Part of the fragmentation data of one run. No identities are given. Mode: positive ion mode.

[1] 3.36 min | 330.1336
64.0475 / 34
121.0648 / 130
136.0756 / 68
163.0388 / 50
178.0496 / 110
298.1069 / 999
299.1101 / 107

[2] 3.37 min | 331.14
121.0647 / 204
122.0681 / 23
136.0753 / 97
163.0385 / 64
178.0495 / 171
179.0530 / 26
298.1068 / 999
299.1100 / 428
300.1118 / 33

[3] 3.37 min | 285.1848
95.0857 / 181
107.0855 / 148
109.1012 / 128
121.0647 / 96
147.0801 / 361
159.0803 / 101
171.0800 / 999
173.0957 / 111
183.0799 / 160
185.0955 / 142
197.0956 / 240
199.1111 / 172
211.1110 / 172
213.1268 / 93
225.1264 / 106
252.1502 / 145
267.1738 / 285
285.1845 / 451

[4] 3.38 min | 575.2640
114.0913 / 72
123.0439 / 414
139.0387 / 29
147.0437 / 108
153.0546 / 49
165.0543 / 999
166.0577 / 49
171.0796 / 110
177.0546 / 59
195.0644 / 52
198.1016 / 22
207.0644 / 151
249.0748 / 28
267.1722 / 48
285.1838 / 188
286.1885 / 20
299.0909 / 21
317.1009 / 161

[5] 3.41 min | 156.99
53.9397 / 50
72.9376 / 48
73.9381 / 21
74.9380 / 273
78.9974 / 113
92.9483 / 104
97.0078 / 309
106.9920 / 680
110.0713 / 51
113.9637 / 46
114.9659 / 34
115.9641 / 939
125.0024 / 999
126.9554 / 92
133.9497 / 47
133.9743 / 235
144.9657 / 32

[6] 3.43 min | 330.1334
121.0646 / 172
136.0755 / 58
163.0387 / 45
178.0496 / 106
227.1068 / 86
272.0673 / 213
287.0923 / 88
298.1068 / 999
299.0554 / 98
299.1096 / 109

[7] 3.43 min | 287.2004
95.0857 / 58
109.1012 / 75
123.1168 / 21
133.1009 / 52
147.0801 / 999
148.0834 / 202
149.0958 / 598
150.0991 / 115
159.0800 / 29
161.0959 / 37
163.1116 / 28
173.0958 / 70
199.1112 / 33
213.1269 / 25
287.2000 / 350

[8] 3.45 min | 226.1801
55.0549 / 202
57.0705 / 245
67.0548 / 219
69.0703 / 328
81.0703 / 641
83.0859 / 762
93.0701 / 313
95.0858 / 584
97.0650 / 169
97.1014 / 459
100.0760 / 167
107.0857 / 415
111.0805 / 173
121.1012 / 381
163.1478 / 598
180.1744 / 999
181.0856 / 227
226.1797 / 341

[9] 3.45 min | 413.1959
114.0912 / 110
166.0624 / 170
181.0855 / 140
245.1163 / 216
320.1397 / 127
335.1279 / 160
336.1341 / 113
339.1578 / 207
350.1512 / 172
351.1209 / 61
351.1590 / 162
352.1291 / 132
353.1364 / 111
367.1533 / 397
382.1770 / 999
383.1428 / 294
383.1900 / 52
398.1721 / 256

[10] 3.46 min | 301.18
95.0858 / 147
121.0650 / 156
131.0852 / 65
147.0803 / 999
149.0960 / 123
159.0805 / 134
161.0964 / 61
163.0756 / 109
171.0804 / 125
197.0961 / 127
199.1116 / 153
213.0909 / 112
214.0931 / 55
223.1112 / 65
225.1264 / 51
239.1422 / 148
265.1580 / 143
301.1793 / 410

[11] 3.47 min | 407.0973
71.0132 / 83
85.0285 / 25
114.0914 / 72
119.0491 / 29
127.0391 / 62
137.0231 / 123
141.0179 / 26
147.0438 / 102
155.0334 / 102
165.0182 / 46
165.0542 / 999
166.0579 / 63
183.0288 / 80
183.0648 / 375
197.0802 / 92
313.0703 / 21
375.0713 / 46

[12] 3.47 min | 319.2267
95.0858 / 223
107.0857 / 318
109.1013 / 124
119.0853 / 120
123.1169 / 231
131.0852 / 117
135.1165 / 799
147.0803 / 336
149.0963 / 248
161.0959 / 214
165.0903 / 212
167.1072 / 189
179.1056 / 229
249.1836 / 123
257.1901 / 423
283.2047 / 117
301.2153 / 357
319.2249 / 999

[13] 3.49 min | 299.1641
95.0857 / 173
119.0858 / 120
121.0648 / 262
147.0801 / 432
159.0800 / 187
175.0749 / 383
183.0799 / 75
184.0881 / 88
185.0957 / 74
197.0959 / 175
199.1107 / 200
211.1114 / 240
213.0906 / 376
213.1265 / 77
239.1428 / 526
248.1191 / 94
253.1581 / 385
299.1631 / 999

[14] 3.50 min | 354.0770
114.0915 / 75
137.0599 / 54
151.0386 / 43
236.8743 / 39
308.9005 / 56
354.0764 / 999

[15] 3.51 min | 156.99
53.9397 / 64
72.9376 / 42
74.9380 / 279
78.9974 / 98
92.9484 / 100
97.0078 / 300
106.9920 / 628
110.0713 / 54
113.9637 / 47
114.9648 / 36
115.9641 / 938
116.9729 / 23
125.0024 / 999
126.9554 / 86
133.9496 / 45
133.9744 / 214
144.9659 / 35
151.9601 / 21

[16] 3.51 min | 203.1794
69.0703 / 182
81.0704 / 295
84.9601 / 459
91.0544 / 54
93.0700 / 152
95.0858 / 539
102.9703 / 61
105.0700 / 834
107.0855 / 296
109.1013 / 359
119.0856 / 656
121.1011 / 221
133.1011 / 527
135.1167 / 57
147.1164 / 999
161.1323 / 407
175.1476 / 88
203.1793 / 786

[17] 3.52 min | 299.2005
111.0806 / 199
147.0801 / 220
173.0957 / 200
185.0960 / 114
187.1117 / 461
189.1269 / 94
197.0951 / 180
199.1112 / 183
201.1274 / 122
211.1112 / 444
213.0908 / 103
213.1268 / 999
214.1310 / 48
225.1273 / 343
239.1428 / 155
253.1584 / 53
281.1886 / 317
299.1994 / 779

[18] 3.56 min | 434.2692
97.1014 / 26
114.0914 / 27
121.0647 / 158
133.1008 / 45
136.0754 / 59
145.0642 / 91
159.0801 / 450
185.0956 / 95
197.0955 / 58
199.1110 / 43
211.1110 / 26
280.1320 / 61
299.1998 / 999
300.2032 / 145
314.2109 / 100
434.2678 / 644

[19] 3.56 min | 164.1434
55.9350 / 70
72.9375 / 136
79.0547 / 12
84.9599 / 32
90.9478 / 88
95.0855 / 24
100.0242 / 24
105.0698 / 12
105.9347 / 15
107.0855 / 33
113.9637 / 581
119.0857 / 15
123.9541 / 26
131.9740 / 180
135.1041 / 12
164.1429 / 999

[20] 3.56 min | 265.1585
105.0700 / 84
181.1008 / 433
195.1163 / 165
197.0953 / 508
205.1001 / 252
207.0795 / 201
207.1162 / 131
209.0958 / 999
221.0963 / 80
221.1319 / 550
222.1030 / 131
222.1371 / 151
223.1116 / 434
223.1472 / 364
232.1241 / 161
237.1270 / 72
247.1478 / 990
265.1589 / 247

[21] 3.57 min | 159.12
55.9350 / 837
72.9375 / 133
73.9453 / 77
76.9334 / 84
88.9687 / 143
90.9480 / 186
106.9920 / 85
107.9505 / 161
114.9715 / 139
117.9594 / 261
125.0024 / 117
125.9608 / 126
128.9506 / 999
131.0852 / 96
135.9451 / 501
146.9610 / 378
153.9556 / 226
159.1165 / 526

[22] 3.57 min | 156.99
53.9397 / 73
72.9376 / 50
73.9381 / 30
74.9380 / 277
78.9974 / 105
92.9483 / 94
97.0078 / 319
106.9921 / 672
110.0715 / 59
113.9639 / 46
114.9661 / 34
115.9641 / 917
125.0024 / 999
126.9553 / 85
133.9502 / 43
133.9744 / 196
142.0775 / 66
144.9656 / 35

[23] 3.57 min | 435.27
95.0856 / 24
97.1013 / 36
114.0912 / 67
121.0648 / 204
136.0754 / 38
145.0644 / 119
159.0801 / 546
160.0834 / 78
171.0796 / 30
185.0952 / 62
197.0963 / 71
199.1113 / 30
211.1104 / 25
280.1321 / 28
299.2000 / 999
300.2030 / 416
314.2102 / 118
435.2718 / 361

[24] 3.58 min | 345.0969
69.0701 / 15
79.9914 / 12
89.0598 / 12
111.0807 / 13
114.0915 / 67
118.8603 / 15
121.0642 / 14
131.0491 / 27
137.0596 / 49
149.0590 / 13
163.0744 / 28
227.1049 / 14
313.1064 / 17
330.0726 / 556
331.0757 / 29
345.0963 / 999

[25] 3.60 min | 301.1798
95.0857 / 12
107.0857 / 13
121.1010 / 31
133.0644 / 14
145.0647 / 11
147.0439 / 73
147.0799 / 47
173.0957 / 35
185.0962 / 16
187.0746 / 29
197.0959 / 173
198.1004 / 14
199.1113 / 16
211.1106 / 10
223.1116 / 11
265.1602 / 10
283.1675 / 8
301.1791 / 999

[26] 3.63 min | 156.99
53.9397 / 59
72.9376 / 36
73.9381 / 25
74.9380 / 264
78.9974 / 117
92.9483 / 89
97.0078 / 295
106.9920 / 628
110.0713 / 60
113.9639 / 42
114.9655 / 35
115.9640 / 925
125.0024 / 999
126.9554 / 77
133.9501 / 38
133.9743 / 212
142.0776 / 29
144.9654 / 34

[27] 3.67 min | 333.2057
60.0729 / 43
64.0399 / 446
64.0435 / 121
121.0643 / 55
135.0802 / 93
147.1163 / 63
163.0749 / 999
177.0917 / 56
200.9082 / 53
203.1060 / 63
288.1812 / 47
333.2015 / 161

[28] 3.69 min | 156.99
53.9397 / 60
72.9376 / 43
74.9380 / 285
78.9974 / 92
92.9483 / 101
97.0078 / 292
106.9921 / 625
110.0714 / 51
113.9636 / 41
114.9660 / 40
115.9641 / 999
125.0024 / 961
126.9552 / 71
133.9502 / 41
133.9743 / 224
142.0772 / 28
144.9657 / 31
151.9600 / 27

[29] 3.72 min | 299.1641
119.0856 / 105
133.0646 / 103
147.0802 / 416
159.0802 / 120
161.0960 / 75
183.0798 / 95
184.0882 / 94
185.0958 / 96
197.0959 / 230
199.1116 / 196
211.1114 / 185
225.1269 / 122
239.1426 / 501
248.1190 / 82
253.1582 / 354
263.1428 / 75
281.1540 / 111
299.1638 / 999

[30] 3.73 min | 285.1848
81.0703 / 101
95.0858 / 196
107.0857 / 146
109.1013 / 121
147.0802 / 339
159.0802 / 105
171.0801 / 999
173.0958 / 140
183.0803 / 160
185.0957 / 162
197.0958 / 250
199.1114 / 164
211.1116 / 178
213.1271 / 106
225.1267 / 136
252.1503 / 158
267.1739 / 263
285.1844 / 527

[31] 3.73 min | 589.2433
123.0440 / 428
139.0387 / 107
147.0437 / 145
153.0545 / 50
165.0544 / 999
166.0577 / 50
177.0546 / 72
184.0876 / 68
195.0651 / 59
197.0959 / 50
199.1114 / 94
207.0647 / 165
227.1061 / 48
239.1428 / 52
253.1588 / 67
299.1636 / 705
300.1675 / 106
317.1021 / 142

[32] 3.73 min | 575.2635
114.0917 / 47
123.0441 / 363
139.0390 / 41
147.0437 / 106
165.0544 / 999
166.0582 / 53
171.0800 / 104
177.0546 / 83
195.0653 / 44
198.1031 / 53
199.1109 / 59
207.0646 / 107
211.1120 / 53
241.1582 / 49
267.1736 / 105
285.1845 / 382
286.1887 / 58
317.1014 / 128

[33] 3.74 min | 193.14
72.0448 / 40
100.0759 / 75
119.0491 / 999
120.0524 / 175
193.1414 / 131

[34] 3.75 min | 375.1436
151.0752 / 538
175.0747 / 105
179.0697 / 118
181.0856 / 105
195.0648 / 198
204.0782 / 90
268.1098 / 80
296.1035 / 186
298.1199 / 132
311.0902 / 154
314.1140 / 80
324.0984 / 119
326.1146 / 327
327.0858 / 285
327.1218 / 91
329.1377 / 84
342.1091 / 569
357.1327 / 999

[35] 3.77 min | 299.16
95.0859 / 39
121.0648 / 330
147.0800 / 206
159.0801 / 63
163.0379 / 39
178.0494 / 199
197.0955 / 143
199.1114 / 52
211.1112 / 63
213.0907 / 351
238.1333 / 49
239.1415 / 247
243.0652 / 70
253.1582 / 188
271.0598 / 999
272.0660 / 394
281.1526 / 56
299.1641 / 515

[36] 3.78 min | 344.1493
121.0648 / 130
136.0755 / 63
163.0387 / 43
178.0495 / 116
200.0708 / 30
298.1069 / 999
299.1099 / 114
313.0706 / 67

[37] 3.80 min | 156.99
53.9397 / 56
72.9376 / 42
74.9380 / 296
78.9974 / 106
92.9484 / 115
97.0078 / 279
106.9921 / 595
110.0714 / 46
113.9638 / 51
114.9665 / 37
115.9641 / 999
125.0024 / 950
126.9553 / 83
133.9502 / 38
133.9744 / 234
142.0773 / 21
144.9659 / 30
151.9602 / 23

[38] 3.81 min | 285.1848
81.0703 / 52
95.0855 / 170
107.0854 / 160
109.1012 / 71
133.0647 / 51
145.1011 / 47
146.1046 / 46
147.0800 / 999
149.0959 / 141
151.1110 / 299
159.0802 / 46
171.0799 / 352
173.0955 / 48
183.0801 / 60
197.0956 / 70
252.1504 / 59
267.1725 / 66
285.1845 / 910

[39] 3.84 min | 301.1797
95.0859 / 20
133.0645 / 45
147.0803 / 999
148.0837 / 51
149.0961 / 50
161.0958 / 27
167.1066 / 21
301.1795 / 642

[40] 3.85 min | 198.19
165.0545 / 999
166.0578 / 365
167.0596 / 25

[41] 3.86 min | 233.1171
145.1007 / 87
172.0880 / 304
173.0594 / 73
173.0954 / 94
174.1036 / 226
177.0908 / 77
184.0882 / 241
187.1477 / 142
188.0829 / 999
189.0893 / 180
190.0985 / 81
200.0831 / 201
202.0985 / 61
203.1064 / 945
204.1099 / 113
205.1223 / 255
215.1064 / 512
233.1168 / 619

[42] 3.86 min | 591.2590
69.0341 / 31
114.0916 / 95
123.0438 / 436
139.0388 / 48
147.0437 / 169
147.0802 / 241
149.0969 / 26
159.0806 / 29
165.0544 / 999
166.0576 / 29
170.9617 / 29
177.0540 / 47
207.0658 / 116
301.1793 / 828
302.1830 / 57
317.1021 / 140
421.1981 / 35
473.6680 / 28

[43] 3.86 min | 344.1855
121.1009 / 40
176.0703 / 386
188.0701 / 193
200.0702 / 32
202.0855 / 77
216.1017 / 87
228.1015 / 35
256.1328 / 51
266.1168 / 167
268.1326 / 106
298.1078 / 53
298.1789 / 30
308.1640 / 999
309.1679 / 145
313.0688 / 32
326.1745 / 990
327.1776 / 128
344.1862 / 70

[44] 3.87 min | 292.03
95.0497 / 25
123.0443 / 87
139.0389 / 169
140.0421 / 21
147.0441 / 25
220.9888 / 25
238.9999 / 999
240.0027 / 57
257.0104 / 514
258.0128 / 25
269.0109 / 132
287.0212 / 43

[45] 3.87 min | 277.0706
159.0439 / 29
171.0439 / 24
187.0390 / 25
188.0465 / 64
201.0187 / 24
215.0338 / 20
216.0416 / 367
217.0458 / 34
219.0286 / 132
229.0130 / 75
233.0443 / 68
244.0366 / 106
247.0236 / 282
248.0271 / 28
262.0470 / 999
263.0503 / 92
277.0704 / 729

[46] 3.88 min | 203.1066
69.0341 / 52
97.0651 / 34
105.0700 / 34
107.0493 / 87
119.0856 / 49
123.0442 / 45
133.1012 / 34
142.0773 / 39
147.1166 / 91
157.1011 / 114
160.0880 / 51
161.0958 / 37
174.0675 / 87
175.0754 / 97
175.1115 / 231
185.0960 / 65
188.0830 / 198
203.1065 / 999

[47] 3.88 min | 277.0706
159.0439 / 36
171.0438 / 36
187.0389 / 29
188.0466 / 90
201.0181 / 38
216.0415 / 413
217.0451 / 110
219.0285 / 193
220.0319 / 36
229.0129 / 89
233.0444 / 42
244.0363 / 112
245.0405 / 40
247.0235 / 339
248.0272 / 80
262.0469 / 999
263.0503 / 289
277.0703 / 731

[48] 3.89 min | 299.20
69.0704 / 76
81.0703 / 110
95.0858 / 97
97.1014 / 75
109.1012 / 103
123.1168 / 515
135.0804 / 176
159.0802 / 62
163.0751 / 999
164.0785 / 60
177.0909 / 104
189.0906 / 195
201.0906 / 68
203.1063 / 481
215.1063 / 245
229.1221 / 225
243.1380 / 78
299.1995 / 212

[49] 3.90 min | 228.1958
55.0549 / 195
67.0548 / 310
69.0705 / 186
81.0703 / 415
83.0859 / 430
93.0702 / 112
95.0858 / 999
96.0891 / 69
97.0650 / 73
97.1013 / 206
109.1014 / 583
111.0804 / 81
119.0857 / 102
123.1166 / 89
133.1011 / 168
147.1167 / 74
175.1479 / 238
212.0652 / 142

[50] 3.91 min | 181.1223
55.0549 / 207
57.0704 / 126
83.0494 / 139
93.0701 / 228
95.0859 / 196
107.0857 / 369
111.0442 / 999
111.9682 / 103
116.9719 / 307
121.0650 / 102
121.1012 / 191
125.0596 / 310
135.0804 / 323
135.1167 / 338
145.1013 / 259
163.1115 / 265
174.9844 / 134
181.1221 / 392

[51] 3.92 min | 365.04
277.0258 / 51
286.0830 / 68
289.0259 / 72
290.0355 / 45
305.0217 / 52
306.0284 / 999
307.0314 / 60
321.0513 / 232
333.0157 / 431
334.0185 / 22

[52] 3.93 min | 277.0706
67.0546 / 33
79.0546 / 37
81.0702 / 32
93.0700 / 75
107.0856 / 47
121.1013 / 54
135.1170 / 43
188.0464 / 64
216.0414 / 424
217.0461 / 36
219.0283 / 146
229.0130 / 76
233.0439 / 60
244.0360 / 120
247.0234 / 331
262.0468 / 999
263.0501 / 82
277.0701 / 821

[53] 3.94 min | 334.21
111.0806 / 130
160.0882 / 98
163.0753 / 118
173.0959 / 113
188.1193 / 190
189.1244 / 70
197.0959 / 273
198.0993 / 71
212.1190 / 66
213.1268 / 82
214.1348 / 102
267.1739 / 727
268.1775 / 311
282.1977 / 76
285.1845 / 234
286.1881 / 99
300.2080 / 999
301.2115 / 470

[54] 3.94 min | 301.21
111.0806 / 214
160.0882 / 154
173.0959 / 351
185.0959 / 185
187.1115 / 140
188.1192 / 272
197.0959 / 813
198.0993 / 207
199.1117 / 170
201.1269 / 116
211.1115 / 171
212.1178 / 104
213.1269 / 219
214.1341 / 207
225.1269 / 107
267.1740 / 999
268.1773 / 349
285.1844 / 151

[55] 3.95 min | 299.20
111.0806 / 185
147.0802 / 246
160.0882 / 151
173.0959 / 414
185.0959 / 234
187.1116 / 195
188.1194 / 252
197.0959 / 827
199.1115 / 274
201.1271 / 146
211.1115 / 306
213.1271 / 272
214.1349 / 183
225.1270 / 206
239.1427 / 257
267.1739 / 999
285.1845 / 174
299.1994 / 163

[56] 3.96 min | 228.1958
55.0549 / 204
67.0548 / 337
69.0704 / 269
81.0703 / 481
83.0859 / 414
91.0545 / 72
93.0701 / 106
95.0859 / 999
96.0893 / 83
97.0650 / 72
97.1015 / 225
109.1014 / 639
119.0855 / 142
123.1168 / 108
133.1011 / 133
147.1169 / 81
175.1479 / 262
212.0659 / 82

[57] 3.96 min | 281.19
55.0549 / 69
81.0704 / 100
95.0859 / 330
109.1013 / 109
173.0959 / 211
185.0960 / 139
187.1116 / 474
197.0959 / 222
199.1115 / 222
201.1274 / 71
211.1115 / 442
213.1271 / 69
225.1271 / 482
226.1326 / 77
239.1427 / 299
252.1503 / 68
253.1580 / 101
281.1896 / 999

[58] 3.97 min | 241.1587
81.0703 / 173
93.0702 / 63
95.0859 / 83
105.0701 / 97
135.0804 / 48
147.0803 / 272
159.0800 / 62
161.0958 / 170
171.0801 / 150
173.0961 / 108
185.0959 / 308
186.1008 / 52
198.1000 / 62
199.1117 / 214
208.8831 / 66
212.1194 / 49
213.1267 / 95
241.1584 / 999

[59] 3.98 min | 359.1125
64.0830 / 31
151.0753 / 271
161.0597 / 32
165.0547 / 54
179.0338 / 108
255.1008 / 60
268.0732 / 33
282.0886 / 30
283.0961 / 235
296.0691 / 31
298.0835 / 45
300.0987 / 28
311.0909 / 130
313.1066 / 102
326.0783 / 303
327.0816 / 34
341.1018 / 999
342.1051 / 121

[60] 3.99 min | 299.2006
81.0703 / 355
95.0859 / 350
147.0803 / 999
161.0959 / 424
173.0960 / 640
185.0958 / 503
187.1115 / 434
197.0959 / 776
199.1116 / 712
211.1115 / 824
213.1274 / 312
225.1270 / 564
239.1429 / 780
240.1463 / 279
241.1585 / 481
267.1736 / 361
281.1897 / 607
299.2002 / 692

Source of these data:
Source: Euphorbiaceae
Acquired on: Q-Exactive Plus
Preparation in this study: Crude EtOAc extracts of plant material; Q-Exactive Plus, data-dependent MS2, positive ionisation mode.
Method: Q-Exactive Plus, ddMS2, positive mode
Material: plant crude extract
Extract: ethyl acetate
Setting: New Caledonia
Dataset: New Caledonian Euphorbiaceae part1
